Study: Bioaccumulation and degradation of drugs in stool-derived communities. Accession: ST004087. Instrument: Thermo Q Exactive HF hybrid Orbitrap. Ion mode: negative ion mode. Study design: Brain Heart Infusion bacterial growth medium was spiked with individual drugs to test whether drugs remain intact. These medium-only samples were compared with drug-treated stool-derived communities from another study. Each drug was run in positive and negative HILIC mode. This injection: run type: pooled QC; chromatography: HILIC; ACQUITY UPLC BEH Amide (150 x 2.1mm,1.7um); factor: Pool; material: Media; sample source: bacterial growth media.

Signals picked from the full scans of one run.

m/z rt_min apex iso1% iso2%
352.128 2.26 2.3e5 - -
413.204 2.26 2.2e5 - -
371.158 2.26 2.2e5 - -
212.056 2.26 2.2e5 - -
468.247 2.26 2.1e5 - -
299.016 2.26 2.1e5 - -
386.157 2.26 2.1e5 - -
245.078 2.26 1.9e5 - -
134.865 2.26 1.9e5 - -
479.265 2.26 1.8e5 - -
146.045 2.26 1.7e5 - -
443.288 2.26 1.4e5 - -
170.833 2.26 1.4e5 - -
223.900 2.26 1.4e5 - -
136.862 2.26 1.3e5 - -
88.003 2.26 1.3e5 - -
225.088 2.26 1.3e5 - -
371.230 2.26 1.2e5 - -
405.155 2.26 1.3e6 - -
215.103 2.26 1.2e6 14 -
286.141 2.26 1.2e6 - -
369.178 2.26 1.1e6 - -
117.018 2.26 1.1e6 - -
245.114 2.26 1.0e6 - -
252.057 2.26 8.2e5 - -
366.180 2.26 6.2e5 - -
256.822 2.26 5.8e5 - -
231.932 2.26 5.8e5 - -
253.827 2.26 4.5e5 - -
407.152 2.26 4.3e5 - -
209.833 2.26 4.2e5 - -
258.819 2.26 4.0e5 - -
219.845 2.26 3.9e5 - -
167.001 2.26 3.6e5 - -
320.102 2.26 3.3e5 - -
132.867 2.26 3.1e5 - -
164.002 2.26 3.1e5 - -
442.231 2.26 2.6e5 - -
112.040 2.26 2.4e5 - -
495.205 2.26 2.1e5 - -
360.178 2.26 1.4e5 - -
328.151 2.26 1.3e5 - -
419.207 2.27 9.2e5 - -
215.067 2.27 4.6e5 - -
421.204 2.27 3.1e5 - -
466.231 2.27 2.0e5 - -
68.995 2.28 7.0e5 - -
293.139 2.28 5.5e5 - -
252.112 2.28 4.0e5 - -
457.163 2.28 2.3e5 - -
415.202 2.28 1.8e5 - -
277.015 2.28 1.3e6 - -
118.930 2.28 1.1e6 - -
445.129 2.28 8.0e5 - -
344.135 2.28 6.9e5 - -
184.072 2.28 6.4e5 - -
279.013 2.28 5.1e5 - -
379.163 2.28 4.4e5 - -
360.977 2.28 3.8e5 - -
120.927 2.28 3.4e5 - -
249.088 2.28 3.1e5 - -
196.072 2.28 2.4e5 - -
236.104 2.28 2.3e5 - -
95.807 2.28 2.2e5 - -
95.809 2.28 1.7e5 - -
310.002 2.28 1.3e5 - -
222.088 2.28 1.3e5 - -
444.938 2.28 1.3e5 - -
467.192 2.29 1.0e6 20 -
406.118 2.29 1.0e6 - -
316.140 2.29 7.2e5 19 -
238.004 2.29 6.1e5 - -
490.079 2.29 4.7e5 - -
551.320 2.29 4.3e5 31 -
208.114 2.29 4.2e5 - -
241.038 2.29 4.0e5 - -
210.077 2.29 3.7e5 - -
165.068 2.29 3.1e5 - -
240.001 2.29 2.8e5 - -
292.076 2.29 2.7e5 - -
405.927 2.29 2.5e5 - -
529.091 2.29 1.7e5 - -
407.925 2.29 1.2e5 - -
291.146 2.30 1.3e6 14 -
417.226 2.30 8.3e5 17 -
454.967 2.30 5.3e5 - -
242.078 2.30 4.1e5 - -
417.954 2.30 3.2e5 - -
238.131 2.30 2.2e5 - -
62.009 2.30 1.9e5 - -
62.008 2.30 1.8e5 - -
538.929 2.30 1.6e5 - -
551.153 2.30 1.5e5 - -
325.000 2.30 1.4e5 - -
543.190 2.30 1.3e5 - -
163.482 2.30 1.3e5 - -
384.154 2.30 1.2e5 - -
499.918 2.30 6.7e5 - -
583.879 2.30 4.0e5 - -
288.084 2.30 3.4e5 - -
